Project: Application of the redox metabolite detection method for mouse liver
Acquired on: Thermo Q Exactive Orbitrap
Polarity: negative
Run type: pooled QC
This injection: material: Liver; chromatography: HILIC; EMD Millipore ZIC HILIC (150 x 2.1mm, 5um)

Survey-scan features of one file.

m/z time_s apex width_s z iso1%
450.828 639 3.0e4 9 - -
141.019 639 3.0e4 28 - -
652.802 639 3.0e4 9 - -
122.033 639 2.9e4 59 - -
141.056 639 2.7e4 39 - -
601.140 640 3.9e4 19 1 46
378.982 641 1.5e5 12 1 8
336.888 641 1.4e5 15 - -
434.865 641 1.1e5 12 - -
261.038 641 1.0e5 12 - -
476.959 641 9.8e4 13 - -
238.911 641 9.8e4 15 - -
262.952 641 6.3e4 18 - -
168.991 641 6.1e4 15 - -
92.022 641 5.8e4 382 - -
532.842 641 5.3e4 10 - -
456.847 641 5.0e4 10 - -
220.900 641 4.9e4 21 - -
356.092 641 4.3e4 14 1 14
554.825 641 4.3e4 11 - -
98.974 641 4.1e4 18 - -
454.839 641 4.0e4 11 - -
356.862 641 4.0e4 11 - -
197.996 641 3.2e4 18 - -
412.870 641 3.1e4 10 - -
475.030 641 3.1e4 9 - -
214.883 641 3.0e4 15 - -
340.204 641 2.9e4 20 - -
416.966 641 2.8e4 11 - -
349.022 642 2.3e5 10 1 13
409.044 642 1.3e5 10 1 11
408.047 642 2.6e4 13 - -
425.039 643 1.2e5 11 1 17
221.060 643 7.2e4 11 - -
348.026 643 6.0e4 9 - -
406.032 643 4.0e4 14 - -
254.876 643 3.4e4 8 - -
182.010 643 2.9e4 22 - -
274.141 643 2.8e4 9 - -
498.940 643 2.8e4 19 - -
424.042 643 2.6e4 5 - -
131.071 643 2.5e4 78 - -
407.028 645 1.3e5 21 1 15
393.012 645 1.0e5 14 1 17
629.137 646 2.3e5 13 1 18
467.045 646 1.1e5 13 - -
221.182 646 2.9e4 8 - -
199.134 646 2.9e4 18 - -
326.974 648 1.9e5 15 1 10
387.011 648 1.3e5 12 1 8
135.024 648 1.0e5 11 - -
169.087 648 4.9e4 170 - -
506.969 648 3.7e4 12 - -
90.028 648 3.0e4 74 - -
306.083 648 2.7e4 12 - -
328.938 649 1.1e5 18 - -
346.948 649 4.7e4 19 - -
446.933 649 4.2e4 15 - -
348.956 650 9.9e4 23 - -
135.035 650 9.3e4 18 - -
408.992 650 9.1e4 11 - -
519.037 650 7.1e4 11 - -
199.001 650 6.4e4 18 - -
489.027 650 4.5e4 11 - -
170.028 650 4.3e4 168 - -
549.063 650 3.6e4 12 - -
602.988 650 3.6e4 22 - -
135.022 650 3.5e4 11 - -
160.962 650 3.1e4 18 - -
579.075 650 3.0e4 9 - -
107.991 650 2.9e4 18 - -
113.061 650 2.9e4 112 - -
456.993 651 6.1e4 15 - -
497.055 652 2.0e5 11 1 18
157.012 652 1.5e5 22 - -
152.986 652 1.2e5 18 - -
415.037 652 8.1e4 15 - -
459.001 652 6.2e4 13 - -
503.162 652 4.1e4 20 - -
341.109 652 3.7e4 20 - -
123.056 652 3.4e4 122 - -
93.019 652 2.6e4 11 - -
387.118 653 8.7e4 13 - -
228.997 654 3.3e5 24 - -
137.034 654 1.6e5 22 - -
437.019 654 1.3e5 13 1 16
135.025 654 1.0e5 18 - -
135.035 654 1.0e5 18 - -
212.033 654 9.0e4 15 - -
310.988 654 6.7e4 24 - -
239.004 654 4.2e4 16 - -
462.897 654 3.1e4 12 - -
390.955 654 2.7e4 21 - -
116.080 654 2.7e4 22 - -
423.053 654 2.7e4 15 - -
342.939 654 2.6e4 18 - -
263.475 656 1.3e5 13 2 26
453.021 656 2.7e4 15 - -
117.019 657 2.3e5 74 - -
319.044 657 1.2e5 12 - -
527.957 657 1.0e5 15 - -
104.035 657 5.1e4 15 - -
535.037 657 4.6e4 16 - -
533.206 657 3.7e4 25 1 26
253.086 657 3.0e4 11 - -
505.989 658 2.9e5 18 1 13
391.033 658 5.0e4 22 - -
325.520 659 1.1e5 11 2 30
176.020 659 6.9e4 13 - -
473.170 659 5.2e4 24 - -
795.056 659 5.0e4 11 - -
351.038 659 5.0e4 18 - -
609.012 659 3.2e4 11 - -
254.989 659 2.6e4 31 - -
587.031 661 1.9e5 13 1 17
402.995 661 1.6e5 14 1 9
685.011 661 1.0e5 14 1 23
652.049 661 9.5e4 13 1 24
706.993 661 5.5e4 13 - -
388.966 661 2.8e4 27 - -
230.997 661 2.7e4 13 - -
96.009 661 2.6e4 48 - -
149.097 663 3.5e4 120 - -
127.040 663 3.3e4 42 - -
125.097 663 2.7e4 9 - -
130.051 663 2.6e4 13 - -
119.035 663 2.6e4 13 - -
92.025 663 2.5e4 33 - -
189.052 665 5.6e4 18 - -
197.977 665 5.6e4 24 - -
426.937 665 4.7e4 8 - -
332.063 665 4.0e4 7 - -
396.971 665 3.6e4 4 - -
140.035 665 3.4e4 66 - -
396.960 667 1.5e5 17 1 20
460.028 667 4.8e4 13 - -
384.033 668 2.4e5 13 - -
482.010 668 8.3e4 11 - -
406.015 668 7.0e4 13 - -
559.069 668 4.7e4 33 - -
570.074 668 4.5e4 13 - -
592.056 668 4.0e4 12 - -
503.992 668 3.8e4 10 - -
440.028 668 3.0e4 7 - -
579.987 668 2.5e4 9 - -
180.522 670 2.6e5 15 2 14
282.085 670 8.4e4 14 1 16
289.116 670 4.1e4 11 - -
725.113 670 3.8e4 11 - -
309.507 672 2.6e5 13 1 7
622.083 672 6.1e4 11 1 19
194.082 672 3.2e4 101 - -
580.047 672 3.2e4 10 - -
558.066 673 2.4e5 32 - -
310.008 673 3.9e4 13 2 48
357.000 674 1.2e5 13 1 11
620.023 674 6.1e4 14 1 16
764.056 674 5.1e4 11 1 31
644.065 674 4.2e4 10 - -
107.050 674 3.4e4 28 - -
155.071 674 3.0e4 35 - -
179.989 674 2.5e4 22 - -
184.986 676 2.3e5 22 - -
349.055 676 1.3e5 13 - -
378.982 676 1.3e5 12 - -
519.052 676 1.3e5 10 1 11
199.001 676 1.1e5 13 - -
160.962 676 8.3e4 15 - -
467.045 676 7.1e4 12 - -
541.034 676 6.2e4 9 - -
337.000 676 3.9e4 12 - -
489.027 676 3.5e4 13 - -
149.010 676 3.3e4 99 - -
138.980 676 2.9e4 15 - -
111.045 676 2.8e4 99 - -
153.092 676 2.8e4 72 - -
311.044 676 2.7e4 10 - -
269.091 676 2.6e4 9 - -
426.084 678 2.8e4 10 - -
118.999 679 1.2e5 15 - -
212.955 679 5.0e4 15 - -
278.529 679 3.9e4 4 - -
183.968 679 3.3e4 39 - -
182.010 679 3.2e4 46 - -
206.968 679 3.1e4 20 - -
476.959 679 2.5e4 10 - -
425.081 681 1.9e5 12 - -
289.068 681 6.4e4 10 - -
744.086 681 5.8e4 18 - -
271.057 681 3.2e4 8 - -
116.035 681 2.9e4 31 - -
130.051 681 2.7e4 22 - -
371.539 682 7.4e4 15 2 33
326.074 683 6.7e4 10 - -
268.050 683 6.6e4 15 - -
168.981 683 4.1e4 13 - -
653.157 684 7.4e4 12 1 26
367.052 684 4.2e4 19 - -
326.188 684 3.6e4 26 - -
503.055 684 3.3e4 4 - -
535.084 685 1.8e5 13 2 47
665.217 685 8.2e4 23 1 33
223.028 685 7.7e4 162 - -
356.388 685 4.8e4 12 3 51
93.019 685 2.9e4 15 - -
665.071 685 2.7e4 18 - -
86.025 685 2.6e4 31 - -
267.039 686 4.0e4 10 - -
78.959 687 1.3e5 24 - -
158.944 687 8.4e4 44 - -
173.082 687 3.2e4 18 - -
546.075 687 3.1e4 11 - -
262.907 687 3.0e4 21 - -
241.060 687 2.6e4 11 - -
258.891 688 3.2e4 20 - -
172.958 689 2.3e5 35 - -
146.046 689 1.9e5 18 - -
228.932 689 7.8e4 20 - -
192.920 689 6.6e4 46 - -
264.908 689 3.1e4 22 - -
88.988 692 2.3e5 9 - -
306.986 692 2.0e5 4 1 11
257.982 692 9.6e4 4 - -
190.036 692 8.0e4 13 - -
124.007 692 7.7e4 24 - -
309.088 692 7.5e4 10 - -
154.947 692 7.3e4 33 - -
145.014 692 6.6e4 20 - -
235.121 692 4.7e4 22 - -
426.938 692 3.9e4 4 - -
643.119 692 3.7e4 12 - -
116.960 692 3.5e4 77 - -
180.958 692 3.4e4 26 - -
187.098 692 3.3e4 46 - -
340.204 692 2.8e4 9 - -
364.992 692 2.7e4 7 - -
222.915 694 8.9e4 23 - -
206.950 694 4.9e4 26 - -
184.968 694 2.9e4 26 - -
168.013 694 2.7e4 11 - -
201.113 694 2.6e4 28 - -
162.960 696 5.1e4 20 - -
74.994 696 3.1e4 63 - -
176.942 696 3.0e4 33 - -
122.033 696 2.7e4 48 - -
380.544 696 2.6e4 17 - -
106.996 698 3.2e5 35 - -
224.916 698 8.3e4 23 - -
198.954 698 4.9e4 44 - -
204.913 698 4.5e4 20 - -
110.970 698 4.1e4 11 - -
137.036 698 4.0e4 52 - -
232.925 698 3.9e4 32 - -
216.934 698 3.7e4 13 - -
258.921 698 3.1e4 12 - -
137.967 698 3.0e4 35 - -
288.950 700 2.5e5 12 - -
210.972 700 1.7e5 15 - -
270.939 700 7.1e4 12 - -
287.953 700 6.4e4 11 - -
166.975 700 4.5e4 20 - -
221.182 700 3.9e4 13 - -
209.976 700 3.9e4 18 - -
150.963 700 3.3e4 13 - -
366.928 702 3.9e4 10 - -
96.960 703 2.6e5 9 - -
93.019 703 4.1e4 28 - -
289.950 703 2.7e4 10 - -
278.034 705 5.8e4 9 - -
677.095 705 5.8e4 21 1 23
216.981 705 3.7e4 20 - -
169.124 705 3.1e4 15 - -
142.051 705 2.9e4 55 - -
114.020 705 2.6e4 46 - -
313.004 706 6.8e4 20 - -
655.112 707 2.0e5 17 1 24
671.078 707 6.3e4 14 - -
272.089 707 5.3e4 12 - -
588.076 707 4.5e4 12 - -
152.535 707 3.8e4 18 - -
126.020 707 2.8e4 50 - -
649.094 708 9.7e4 15 1 42
641.111 708 2.5e4 9 2 89
304.061 709 8.0e4 13 - -
168.964 709 7.9e4 20 - -
247.057 709 5.1e4 10 - -
186.004 709 4.7e4 13 - -
333.029 709 4.4e4 12 2 42
273.002 709 4.1e4 10 - -
312.008 709 2.7e4 14 - -
96.009 709 2.7e4 28 - -
173.082 709 2.7e4 31 - -
116.080 709 2.6e4 50 - -
667.067 710 8.9e4 13 1 27
261.073 710 5.8e4 12 - -
709.116 711 3.5e5 13 1 29
306.067 711 2.5e5 11 2 35
731.098 711 2.0e5 13 1 28
753.083 711 1.1e5 15 1 25
209.030 711 1.0e5 20 - -
152.918 711 3.9e4 15 - -
390.982 711 3.9e4 8 - -
747.068 711 3.9e4 11 - -
138.971 711 3.9e4 13 - -
829.069 711 3.3e4 9 - -
338.049 711 3.3e4 12 - -
334.026 711 3.2e4 8 - -
229.047 711 2.7e4 9 - -
192.910 711 2.6e4 20 - -
118.942 714 2.6e5 20 - -
286.919 714 1.5e5 90 - -
275.017 714 1.5e5 20 - -
216.909 714 1.3e5 13 - -
173.009 714 1.0e5 15 - -
459.906 714 9.3e4 15 - -
365.037 714 8.3e4 8 - -
288.918 714 8.1e4 86 - -
162.958 714 7.3e4 33 - -
216.919 714 5.5e4 15 - -
98.956 714 5.5e4 20 - -
194.928 714 4.3e4 11 - -
123.009 714 3.4e4 22 - -
182.009 714 3.1e4 9 - -
769.051 714 3.1e4 13 - -
174.937 714 3.0e4 9 - -
198.017 714 2.9e4 9 - -
158.935 716 9.2e4 15 - -
154.015 716 6.6e4 26 - -
554.125 716 4.9e4 13 1 29
154.087 716 3.2e4 50 - -
107.050 716 2.7e4 28 - -
105.056 716 2.6e4 22 - -
224.906 718 4.9e4 7 - -
169.124 718 3.1e4 13 - -
460.900 720 2.7e5 37 1 17
503.055 720 9.4e4 6 - -
317.936 720 7.0e4 12 - -
198.060 720 6.6e4 9 - -
306.076 720 4.3e4 17 - -
267.233 720 4.0e4 23 - -
254.991 720 3.8e4 13 - -
131.071 720 3.7e4 26 - -
82.996 720 3.4e4 9 - -
225.186 720 3.4e4 11 - -
339.918 720 3.0e4 11 - -
250.948 720 3.0e4 9 - -
116.035 720 3.0e4 15 - -
121.030 722 3.5e5 105 - -
80.965 722 1.8e5 259 - -
442.018 722 1.3e5 13 - -
156.996 722 4.8e4 11 - -
201.986 722 4.2e4 11 - -
109.041 722 3.9e4 20 - -
160.062 722 3.2e4 15 - -
233.191 722 3.1e4 9 - -
249.171 722 2.8e4 9 - -
141.019 722 2.7e4 31 - -
115.076 724 3.4e5 120 - -
87.045 724 1.6e5 203 - -
138.986 724 1.3e5 20 - -
198.008 724 1.1e5 9 - -
338.989 724 1.1e5 22 - -
129.056 724 1.0e5 219 - -
125.995 724 1.0e5 24 - -
96.977 724 8.6e4 50 - -
235.943 724 8.0e4 19 - -
361.910 724 3.2e4 19 - -
94.996 724 3.2e4 9 - -
74.025 724 3.1e4 26 - -
280.236 724 2.8e4 7 - -
197.974 727 2.6e5 15 - -
197.971 727 1.8e5 17 - -
168.984 727 1.4e5 17 - -
339.928 727 8.6e4 19 - -
109.007 727 8.5e4 20 - -
94.993 727 6.3e4 79 - -
220.972 727 6.0e4 8 - -
275.935 727 5.8e4 21 - -
250.145 727 5.5e4 37 - -
220.147 727 4.0e4 7 - -
299.044 727 3.7e4 9 - -
159.066 727 3.4e4 31 - -
172.970 727 3.4e4 11 - -
355.893 727 2.8e4 11 - -
401.904 727 2.7e4 4 - -
98.490 729 1.6e5 15 - -
154.003 729 1.2e5 15 - -
123.994 729 1.1e5 15 - -
152.997 729 8.3e4 24 - -
167.989 729 7.0e4 26 - -
124.987 729 7.0e4 22 - -
462.927 729 5.9e4 22 - -
150.002 729 4.7e4 22 - -
281.969 729 3.3e4 13 - -
298.047 729 3.3e4 9 - -
221.964 730 4.2e4 13 - -
124.994 731 3.3e5 22 - -
418.963 731 3.0e5 16 1 18
136.994 731 1.8e5 17 - -
317.945 731 1.2e5 15 - -
